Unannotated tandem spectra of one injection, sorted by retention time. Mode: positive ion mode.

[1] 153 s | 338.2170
(56.9630;5)
(58.9400;9)
(69.0861;11)
(73.0340;5)
(87.0690;26)
(88.0310;9)
(95.1070;7)
(98.0241;7)
(101.0670;100)
(111.0220;10)
(115.1090;8)
(123.0710;5)
(137.1780;5)
(142.1491;6)
(147.1381;9)
(160.9260;5)
(163.0760;5)
(171.1410;22)
(194.0560;5)
(200.1541;9)
(203.2251;4)
(215.0760;5)
(222.1460;5)
(224.0480;7)
(234.2070;6)
(248.1440;5)
(248.8590;6)
(257.1300;9)
(262.9660;5)
(285.1220;11)
(291.9040;6)
(292.7261;7)
(303.2800;13)
(310.3450;7)
(320.2211;10)
(321.2411;9)

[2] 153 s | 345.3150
(56.9180;17)
(68.9720;14)
(70.9900;16)
(96.0890;13)
(97.0690;24)
(98.8990;16)
(100.1030;16)
(110.8940;22)
(124.9141;16)
(129.1741;15)
(132.9650;13)
(135.1101;30)
(136.9701;18)
(163.0180;40)
(164.9210;13)
(175.1441;13)
(177.1050;20)
(182.1690;14)
(203.1490;30)
(203.9550;32)
(215.1430;17)
(222.1260;100)
(229.1800;18)
(231.8670;12)
(243.0841;15)
(254.8651;14)
(263.0610;20)
(271.3201;16)
(273.3400;18)
(283.0460;16)
(289.2321;22)
(299.1490;19)
(300.2100;12)
(326.8130;19)
(327.1450;15)
(327.9870;34)

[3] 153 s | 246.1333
(45.0221;12)
(54.9651;16)
(57.0130;43)
(58.8940;26)
(69.0070;37)
(80.9441;24)
(83.1110;15)
(85.0161;12)
(90.9730;16)
(93.0920;18)
(95.1161;54)
(105.0961;22)
(107.0831;25)
(109.0520;24)
(112.9831;18)
(115.0680;28)
(115.9910;17)
(121.0130;64)
(123.1200;15)
(131.1300;14)
(137.0620;20)
(145.1680;26)
(146.9550;12)
(148.9921;16)
(159.1591;25)
(163.0860;26)
(164.8581;21)
(173.0610;44)
(176.8520;15)
(177.1970;12)
(192.9820;18)
(203.2600;12)
(219.1560;37)
(224.0330;91)
(229.1220;100)
(236.9711;14)

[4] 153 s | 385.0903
(73.0480;13)
(91.0741;17)
(99.0161;16)
(149.0240;19)
(166.9870;16)
(221.1591;37)
(225.0361;100)
(226.8950;9)
(227.2231;5)
(239.0320;45)
(280.9250;5)
(295.0900;14)
(299.1010;26)

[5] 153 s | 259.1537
(54.8910;35)
(57.0520;100)
(68.9361;42)
(71.0360;34)
(72.9140;22)
(80.9861;23)
(86.0600;23)
(95.0321;49)
(99.0510;73)
(101.0360;87)
(105.1240;24)
(107.0481;24)
(109.1271;31)
(110.9550;70)
(121.0290;19)
(123.1331;24)
(125.0250;18)
(129.0060;81)
(135.0100;20)
(147.0500;32)
(149.1561;38)
(158.9680;80)
(161.1260;26)
(166.9830;23)
(173.1960;22)
(174.9320;44)
(182.9721;27)
(185.0390;20)
(196.8990;32)
(199.0260;25)
(212.8180;22)
(213.1610;40)
(214.9120;79)
(217.0160;19)
(231.0540;36)
(241.0020;31)

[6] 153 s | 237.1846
(54.9260;20)
(57.0291;46)
(58.9060;23)
(59.9550;8)
(68.9670;9)
(72.9660;18)
(80.9411;12)
(87.0011;26)
(94.9870;41)
(106.9800;8)
(113.8911;10)
(121.9690;72)
(122.9930;10)
(129.9171;11)
(136.9890;24)
(138.0841;13)
(142.8961;40)
(151.8991;12)
(160.0280;17)
(162.1400;16)
(164.0310;78)
(164.8991;8)
(172.9760;14)
(175.1011;22)
(181.0340;9)
(182.0380;100)
(184.0930;10)
(186.9320;8)
(193.0450;9)
(195.1230;8)
(202.0180;8)
(209.1290;8)
(209.9311;13)
(220.0930;15)
(220.7640;13)
(221.1221;61)

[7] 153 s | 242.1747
(54.9290;20)
(57.0190;59)
(57.9220;15)
(69.0370;37)
(71.0881;39)
(86.0520;54)
(88.0150;37)
(98.0191;13)
(104.9470;15)
(107.0110;20)
(108.0101;38)
(110.9071;18)
(111.8791;17)
(113.0041;19)
(113.9790;61)
(121.0220;20)
(126.0380;61)
(130.0791;13)
(133.0981;21)
(134.1780;17)
(137.1501;18)
(140.0381;20)
(157.9330;88)
(160.1370;19)
(169.0871;14)
(176.0610;31)
(179.1370;33)
(181.9531;21)
(184.1370;32)
(196.9730;14)
(197.9751;61)
(200.0000;40)
(207.1050;18)
(213.9800;42)
(215.9750;100)
(224.0570;36)

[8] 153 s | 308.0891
(56.9600;20)
(59.0500;29)
(72.9320;24)
(83.0140;5)
(89.0441;10)
(92.9471;7)
(97.0620;7)
(98.9500;8)
(101.0540;100)
(111.0380;6)
(115.0931;14)
(120.1460;6)
(121.0231;49)
(122.1101;26)
(123.0571;7)
(132.9650;19)
(151.0271;26)
(157.0140;12)
(159.1510;6)
(165.0800;7)
(170.8530;6)
(171.1890;15)
(176.9310;5)
(185.0031;7)
(202.1641;7)
(214.0990;35)
(216.9490;6)
(226.1620;14)
(231.1080;9)
(232.1591;7)
(249.2481;22)
(262.7350;6)
(272.0890;6)
(285.1060;6)
(290.1480;5)
(291.1230;10)

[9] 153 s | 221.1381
(57.0021;4)
(72.9570;100)
(74.9790;5)
(91.0601;91)
(95.0110;18)
(105.0000;7)
(137.0610;6)
(142.9230;7)
(161.0040;7)

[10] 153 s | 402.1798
(72.9671;22)
(92.0740;4)
(99.0070;100)
(100.1340;52)
(128.8640;17)
(138.8850;5)
(149.0270;37)
(149.9960;19)
(156.8420;10)
(166.9641;20)
(168.0900;11)
(171.1331;43)
(185.1240;26)
(220.9900;39)
(222.0791;71)
(225.0970;85)
(226.0180;93)
(227.1680;11)
(228.0340;11)
(239.1140;54)
(240.0150;72)
(270.1800;4)
(281.9610;5)
(282.3220;5)
(295.0740;29)
(296.1400;88)
(298.9731;20)
(300.0070;60)
(313.0960;7)
(314.0510;33)
(331.1631;5)

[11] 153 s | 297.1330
(54.9560;24)
(56.9230;20)
(69.0281;14)
(71.0680;14)
(74.9661;12)
(80.9631;16)
(83.0370;17)
(84.9720;15)
(91.0080;27)
(93.0201;12)
(95.1110;7)
(96.9880;9)
(98.9290;7)
(107.0361;6)
(111.1160;15)
(121.0801;6)
(137.0140;5)
(177.0891;4)
(211.0401;4)
(225.0430;36)
(226.0970;22)
(227.0070;100)
(229.0941;23)
(278.9840;6)
(280.9531;13)
(282.9600;27)

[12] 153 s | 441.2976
(99.0671;100)
(314.9961;6)
(352.0930;46)

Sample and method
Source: Homo sapiens
Acquired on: Orbitrap Eclipse
Study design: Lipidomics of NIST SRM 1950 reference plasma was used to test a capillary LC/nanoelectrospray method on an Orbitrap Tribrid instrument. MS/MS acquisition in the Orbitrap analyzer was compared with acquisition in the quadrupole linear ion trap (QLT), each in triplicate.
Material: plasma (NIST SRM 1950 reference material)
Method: MS/MS in quadrupole linear ion trap
Study: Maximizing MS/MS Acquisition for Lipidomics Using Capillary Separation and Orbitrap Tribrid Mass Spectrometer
